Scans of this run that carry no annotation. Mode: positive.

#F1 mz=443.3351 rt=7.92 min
M/Z,RA
441.352,999
201.121,683
191.186,609
109.098,603
315.101,506
425.349,451
259.032,421
316.167,421
159.054,414
175.113,396
269.182,384
225.153,359
127.097,353
161.130,347
209.135,341
106.047,323
165.097,323
297.185,323
119.081,317
203.176,317
309.200,317
192.133,305

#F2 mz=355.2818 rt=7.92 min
M/Z,RA
355.278,999
139.114,415
331.296,412
125.112,216
353.277,182
353.070,179
172.092,172
265.263,165
334.263,165
251.228,145
261.217,142
315.278,142
349.297,125
353.224,95
336.288,88
273.233,81
314.297,61

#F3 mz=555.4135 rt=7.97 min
M/Z,RA
553.391,999
211.133,428
159.089,415
552.398,409
254.148,383
552.327,376
177.115,363
442.324,357
476.908,357
400.312,344
167.039,324
288.177,318
313.238,298
371.223,298
296.213,292
322.317,285
441.305,279
514.432,279
553.334,279
225.173,272
274.110,253
227.125,247

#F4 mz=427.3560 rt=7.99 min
M/Z,RA
427.351,999
217.190,419
391.328,403
178.168,364
159.118,341
167.069,290
189.159,282
203.183,274
133.085,266
220.219,262
408.365,262
175.141,259
382.314,259
160.107,255
217.100,255
215.178,251
424.367,247
181.107,239
311.285,235
97.104,231
148.108,227
167.103,227

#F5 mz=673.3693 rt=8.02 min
M/Z,RA
673.367,999
407.198,237
671.449,147
670.435,100
407.145,82
671.500,80
670.967,79
254.142,71
108.085,70
175.115,62
488.171,62
163.076,60
487.161,59
204.147,57
541.371,57
208.136,55
234.190,54
471.313,53
431.094,51
657.330,51
104.073,50
437.357,50

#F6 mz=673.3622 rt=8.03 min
M/Z,RA
673.367,999
407.197,157
671.472,147
670.468,115
617.300,71
351.140,68
499.230,62
117.095,60
670.514,58
263.051,57
408.207,55
447.302,55
562.360,50
234.143,49
543.218,49
175.135,46
255.170,46
669.901,46
333.124,44
339.167,44
618.281,44
670.941,42

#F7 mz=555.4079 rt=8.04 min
M/Z,RA
553.412,999
553.465,288
399.322,272
494.346,256
553.343,256
478.245,248
258.196,228
203.148,220
241.202,212
407.378,204
297.196,196
415.225,196
283.285,188
450.227,188
326.009,184
161.102,180
464.248,164
162.126,160
184.166,160
259.218,148
401.297,148
253.138,144

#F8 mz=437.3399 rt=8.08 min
M/Z,RA
437.339,999
159.112,39
419.321,24
175.153,23
435.320,23
200.106,21
285.283,21
227.106,20
176.116,20
213.109,20
183.116,18
95.087,18
178.134,18
232.147,18
279.163,18
283.199,18
163.108,17
193.100,17
203.103,17
281.246,17
435.246,17
181.151,17

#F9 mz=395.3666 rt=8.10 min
M/Z,RA
395.367,999
145.100,219
393.354,197
159.110,193
133.102,179
173.134,138
275.267,85
213.161,77
193.155,74
121.103,67
297.274,61
187.146,60
329.315,60
146.092,56
378.315,56
95.043,55
157.098,55
147.123,54
172.121,50
145.036,49
186.144,49
393.316,49

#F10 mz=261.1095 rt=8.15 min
M/Z,RA
261.107,999
185.141,86
217.177,58

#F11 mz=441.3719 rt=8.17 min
M/Z,RA
441.367,999
439.357,256
287.236,183
109.100,131
424.319,123
193.156,113
217.194,113
203.192,111
425.332,109
233.155,107
151.983,105
183.133,101
137.138,100
227.174,98
111.077,96
147.050,96
181.990,96
383.284,96
296.184,88
405.279,86
203.166,84
215.185,84

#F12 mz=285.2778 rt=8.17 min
M/Z,RA
175.138,999
101.059,887
103.079,737
201.178,737
183.072,687
173.146,662
103.041,562
119.088,562
89.055,337
282.936,250

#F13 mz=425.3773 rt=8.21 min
M/Z,RA
425.372,999
217.195,295
245.199,274
203.183,238
407.362,224
205.195,212
180.982,191
207.176,147
215.178,145
285.261,143
175.149,138
187.149,137
191.177,124
231.192,124
247.212,118
173.103,114
273.250,114
173.129,104
181.987,104
257.250,104
243.209,103
408.352,101

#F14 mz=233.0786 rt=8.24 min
M/Z,RA
233.076,999
145.105,120
210.537,71

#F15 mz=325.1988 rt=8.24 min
M/Z,RA
325.196,999
285.274,272
212.154,163
267.276,142
153.070,133
214.035,128
81.072,114
286.257,114
126.104,112
284.291,102
323.251,102
177.160,77
123.832,26

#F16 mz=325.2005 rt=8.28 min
M/Z,RA
325.199,999
145.054,116
173.136,110
97.027,94
216.173,89
85.024,85
186.199,84
217.204,62

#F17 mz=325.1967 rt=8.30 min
M/Z,RA
325.198,999
138.145,89
145.030,80
125.066,78
284.298,75
271.126,54
281.322,54
239.185,44
229.188,40
280.859,25
290.823,25
315.080,24

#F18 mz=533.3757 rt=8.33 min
M/Z,RA
533.380,999
531.384,140
195.106,110
281.303,110
531.306,88
229.123,85
163.135,71
220.211,71
517.293,70
122.106,67
295.260,66
307.197,66
234.126,65
215.070,62
289.176,62
135.110,60
212.973,57
335.215,50
282.279,45
319.230,40
417.342,34
261.924,22

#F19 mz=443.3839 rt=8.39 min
M/Z,RA
443.378,999
423.347,370
425.376,340
427.365,334
288.246,310
163.147,301
199.150,299
275.232,299
183.133,284
177.162,281
441.362,281
95.085,248
149.130,248
376.336,236
179.175,228
181.152,225
357.310,222
109.101,219
345.327,216
203.182,210
123.121,207
135.119,207

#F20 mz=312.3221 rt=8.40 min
M/Z,RA
137.098,999
193.119,736
291.071,648
149.131,461
177.165,428
275.198,417
207.143,406
213.196,329
263.928,198
286.051,198

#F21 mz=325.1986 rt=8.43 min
M/Z,RA
325.198,999
109.099,126
284.238,114
209.179,110
111.118,91
307.243,77
268.136,56
269.129,56

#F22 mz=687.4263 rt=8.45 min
M/Z,RA
297.023,999
315.036,583
251.016,408
427.155,301
613.333,287
483.218,282
613.367,254
179.035,247
269.028,202
298.021,175
225.047,157
316.041,155
223.024,147
249.004,145
207.020,131
371.104,119
267.009,115
481.210,113
557.305,113
177.017,108
614.345,95
484.227,93

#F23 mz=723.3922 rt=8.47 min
M/Z,RA
723.391,999
721.390,271
667.332,150
668.284,133
260.131,96
323.187,94
721.505,93
365.137,77
411.361,77
465.147,77
555.190,75
649.328,75
407.198,74
720.479,74
337.171,71
280.234,68
465.233,66
443.094,65
197.106,61
361.108,60
611.231,60
453.284,59

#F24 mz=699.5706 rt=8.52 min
M/Z,RA
699.572,999
697.491,109
665.458,102
149.066,100
349.206,96
171.138,95
239.091,92
263.253,90
278.251,86
599.367,85
425.380,83
339.278,80
697.462,80
237.039,79
534.299,79
207.138,78
214.115,78
203.142,76
423.163,75
497.205,75
295.171,73
367.239,72

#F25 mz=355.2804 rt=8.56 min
M/Z,RA
355.285,999
95.082,281
277.216,142
110.148,64
155.064,46

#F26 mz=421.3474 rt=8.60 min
M/Z,RA
217.166,999
237.058,862
191.154,754
180.986,675
311.095,561
173.140,524
403.332,524
198.138,517
231.135,467
205.125,445
184.104,438
218.157,438
175.146,431
244.168,417
311.240,410
295.235,381
171.116,366
200.131,366
319.240,366
327.258,366
243.180,352
309.253,345

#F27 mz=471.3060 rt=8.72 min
M/Z,RA
471.312,999
468.382,424
469.406,176
233.076,161
205.099,156
469.376,143
337.107,128
451.404,115
427.392,110
240.144,103
413.387,98
453.431,98
131.067,95
469.301,93
427.350,83
431.373,83
432.389,83
442.448,58
315.701,48
392.912,48
435.432,48
336.337,45

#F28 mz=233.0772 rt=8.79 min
M/Z,RA
233.081,999
98.059,88

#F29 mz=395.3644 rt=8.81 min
M/Z,RA
395.364,999
173.126,200
159.123,179
393.330,163
97.104,121
163.136,116
181.138,107
169.098,105
139.141,99
177.161,99
159.098,98
213.148,98
337.083,98
338.345,96
323.262,94
143.077,90
339.348,90
133.099,89
378.053,89
269.226,85
337.269,85
378.278,85

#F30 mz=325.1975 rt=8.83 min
M/Z,RA
325.201,999
85.089,126
162.133,73
323.172,66
180.138,64
243.890,64
171.976,53
239.190,52
248.206,50
257.196,48
267.124,46
323.258,38
323.228,22

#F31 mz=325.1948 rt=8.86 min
M/Z,RA
325.197,999
240.265,131
307.184,32

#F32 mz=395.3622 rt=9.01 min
M/Z,RA
395.357,999
393.306,931
269.194,512
268.178,394
109.069,276
179.162,276
269.228,251
275.244,251
239.178,240
173.054,222
111.117,211
339.280,208
368.387,200
192.187,193
222.160,193
295.141,190
107.082,186
254.190,186
98.108,179
136.118,175
256.206,175
96.047,165

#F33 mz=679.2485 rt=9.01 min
M/Z,RA
365.136,999
337.106,369
366.144,235
676.475,200
677.544,197
366.123,147
338.120,140
339.112,133
199.164,130
677.461,125
324.124,112
364.865,108
620.411,108
189.118,107
233.081,103
409.362,103
271.211,102
454.338,97
175.152,95
193.094,93
327.093,90
442.314,90

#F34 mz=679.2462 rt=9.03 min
M/Z,RA
365.133,999
337.104,507
366.126,199
338.106,187
677.521,187
366.148,162
337.073,143
677.582,118
100.111,95
235.137,95
543.223,87
311.191,82
677.431,82
275.142,79
676.423,75
513.471,72
199.139,70
495.424,68
367.256,67
349.358,66
365.003,66
213.172,63

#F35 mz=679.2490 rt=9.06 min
M/Z,RA
365.133,999
337.109,518
676.483,269
365.075,232
677.479,185
117.091,158
338.119,157
199.150,156
677.581,139
367.137,135
366.138,131
677.430,123
396.355,105
108.090,99
125.089,96
191.173,92
676.604,91
126.101,87
195.135,84
303.176,84
249.107,79
275.285,78

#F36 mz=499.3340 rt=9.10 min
M/Z,RA
499.338,999
125.103,113
151.147,113
497.355,106
421.436,104
496.412,101
403.398,91
255.234,86
349.149,84
496.364,77
497.416,76
147.113,74
439.328,74
215.099,72
479.480,69
261.106,67
440.242,61
497.275,59
232.190,54
462.460,54
378.311,47
385.259,45

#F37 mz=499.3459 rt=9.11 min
M/Z,RA
499.351,999
215.094,230
339.254,167
497.306,142
163.074,123
485.421,117
174.136,102
311.286,102
439.894,100
228.116,92
497.391,92
440.803,86
361.271,84
478.479,84
419.325,82
497.461,79
496.420,48
227.282,38
354.191,38
314.813,25

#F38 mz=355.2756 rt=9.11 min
M/Z,RA
118.082,999
142.185,762
353.258,660
353.212,576
351.983,423
241.088,322
344.662,322
249.845,305
268.847,305
280.996,305

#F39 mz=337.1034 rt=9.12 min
M/Z,RA
337.100,999
321.297,55
149.122,55
283.105,42
308.901,35
109.099,33
319.094,24
319.250,19
120.898,14
125.074,14
139.109,14

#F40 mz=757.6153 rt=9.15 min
M/Z,RA
757.615,999
755.585,124
412.365,90
754.535,72
162.059,49
411.362,48
215.112,47
576.552,42
232.106,39
521.421,38
319.194,38
413.367,36
755.517,36
754.669,35
395.375,34
584.492,34
254.918,33
173.106,32
273.150,31
275.206,31
737.424,31
300.264,30

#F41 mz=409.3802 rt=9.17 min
M/Z,RA
409.384,999
123.118,283
161.116,235
189.169,235
271.202,226
159.113,186
93.062,183
313.241,183
173.143,175
160.107,169
203.170,169
109.089,163
257.240,160
199.149,155
339.288,155
405.741,155
187.147,152
189.125,146
259.232,137
95.097,135
285.255,135
138.114,129

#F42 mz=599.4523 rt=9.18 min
M/Z,RA
317.168,999
597.465,719
411.369,326
283.242,194
597.344,174
412.352,165
319.217,162
451.382,152
167.095,140
217.151,137
597.381,130
295.197,128
235.207,120
318.173,120
289.166,118
596.508,118
209.183,115
316.194,115
512.436,115
599.457,113
109.101,110
581.413,110

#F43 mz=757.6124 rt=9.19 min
M/Z,RA
757.612,999
262.251,165
755.580,94
263.246,90
738.598,86
411.354,74
577.534,69
250.246,42
738.536,41
149.052,40
295.162,36
576.521,36
264.244,32
248.230,29
259.027,29
280.255,29
177.110,28
576.566,28
99.082,27
674.503,27
753.641,27
175.130,27

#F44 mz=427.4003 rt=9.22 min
M/Z,RA
427.399,999
189.165,402
219.206,337
425.383,333
207.178,326
233.175,316
207.199,309
201.168,291
407.350,267
179.149,253
175.154,246
321.296,246
245.218,243
161.134,236
179.172,232
411.349,232
135.103,229
213.160,229
293.125,222
93.072,219
219.183,219
409.379,215

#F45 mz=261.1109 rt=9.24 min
M/Z,RA
261.108,999
241.100,46

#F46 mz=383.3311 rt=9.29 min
M/Z,RA
383.330,999
381.129,58
161.123,56
229.835,56
367.228,48
381.347,48
341.045,44
251.220,42
197.107,36
176.117,34
381.293,31
207.012,28
313.077,24
367.373,23
275.924,18
371.120,17
119.939,16
328.149,16
337.248,13

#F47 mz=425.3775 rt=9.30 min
M/Z,RA
180.987,999
425.379,523
423.242,450
180.969,318
231.209,300
407.350,278
368.190,223
409.352,223
301.082,209
327.274,201
255.210,194
219.227,190
205.191,183
349.154,183
311.088,176
163.116,168
395.232,168
367.149,146
387.373,146
338.068,143
236.885,139
264.244,135

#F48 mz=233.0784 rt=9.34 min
M/Z,RA
170.105,999
97.971,439

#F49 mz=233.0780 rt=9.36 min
M/Z,RA
233.079,999
232.211,226
233.032,155

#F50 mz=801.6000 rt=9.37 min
M/Z,RA
801.606,999
563.381,72
799.583,70
546.254,68
325.282,66
516.356,66
798.571,60
169.114,59
137.094,57
361.213,47
299.185,46
531.369,45
441.317,44
590.498,43
260.152,41
291.206,41
635.475,41
798.662,41
117.091,40
489.346,39
489.284,39
351.261,38

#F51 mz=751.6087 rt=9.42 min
M/Z,RA
227.200,999
749.479,377
748.635,373
283.265,330
175.145,288
149.148,276
114.092,257
578.470,250
446.275,234
284.259,230
283.220,227
227.137,223
461.301,223
569.459,223
595.501,223
393.349,219
691.609,215
271.240,211
510.403,207
747.569,207
345.234,204
434.243,204

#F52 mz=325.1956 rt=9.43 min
M/Z,RA
325.192,999
156.977,159
261.881,159
123.080,156
221.160,135
256.879,132
155.148,124
323.175,86
283.985,48

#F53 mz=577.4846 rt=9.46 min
M/Z,RA
575.450,999
365.139,925
189.098,887
295.224,804
265.257,758
337.112,758
189.118,731
575.520,703
261.125,684
121.101,657
85.058,638
161.101,638
266.223,610
263.164,573
277.180,536
125.084,527
95.046,500
133.082,490
173.116,490
135.113,481
145.108,481
251.135,481

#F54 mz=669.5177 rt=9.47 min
M/Z,RA
669.517,999
667.506,215
667.544,138
244.197,106
261.011,106
652.561,106
366.142,101
128.143,100
395.361,100
267.274,91
386.192,89
394.258,85
253.145,77
313.265,76
467.356,74
609.545,74
651.575,74
262.107,73
325.196,73
653.536,73
337.110,67
367.160,65

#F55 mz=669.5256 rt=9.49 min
M/Z,RA
669.518,999
667.558,93
343.225,72
666.529,71
337.085,65
351.254,65
243.175,59
313.309,57
257.007,56
667.457,55
338.166,54
666.462,50
325.102,45
340.262,45
667.322,45
204.992,44
383.221,44
265.244,43
365.109,43
397.293,42
263.239,41
253.141,40

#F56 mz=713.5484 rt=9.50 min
M/Z,RA
713.554,999
163.073,62
447.287,57
710.574,57
505.338,54
175.136,53
157.122,47
233.178,46
323.267,37
390.231,37
117.086,36
679.480,36
292.226,34
163.057,34
115.078,33
465.285,33
513.382,31
711.562,30
173.124,28
206.121,26
274.161,26
563.401,26

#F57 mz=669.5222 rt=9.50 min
M/Z,RA
669.518,999
667.560,73
191.112,61
365.152,44
411.236,44
283.241,40
666.601,40
275.220,38
311.237,38
373.181,37
233.144,36
365.084,36
422.324,34
487.390,34
366.172,33
479.468,33
183.112,32
418.216,30
667.432,30
306.191,30
469.332,29
409.376,28

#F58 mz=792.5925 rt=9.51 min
M/Z,RA
792.583,999
309.286,163
790.695,106
513.348,57
184.075,54
311.295,54
283.263,53
341.227,46
277.249,43
790.542,40
509.404,39
299.273,36
485.319,36
617.498,35
462.376,33
307.239,32
719.469,32
431.223,31
637.475,30
790.644,29
262.247,29
297.275,27

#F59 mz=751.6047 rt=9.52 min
M/Z,RA
751.604,999
283.247,118
227.176,96
227.201,81
749.550,68
262.257,61
748.685,52
572.519,49
311.299,43
248.133,40
359.187,39
529.362,38
257.227,36
263.260,35
227.128,34
393.293,34
633.474,34
205.151,34
469.343,34
284.261,32
329.219,32
371.210,32

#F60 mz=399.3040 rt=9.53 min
M/Z,RA
399.305,999
397.342,234
380.319,172
163.072,127
337.092,110
338.347,62
266.259,53
346.284,53

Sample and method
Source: Homo sapiens
MS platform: maXis
Method: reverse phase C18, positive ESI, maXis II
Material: skin swab
Extract: 80% methanol
Treatment: decomposition of donor body outdoors
Clinical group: deceased
Dataset: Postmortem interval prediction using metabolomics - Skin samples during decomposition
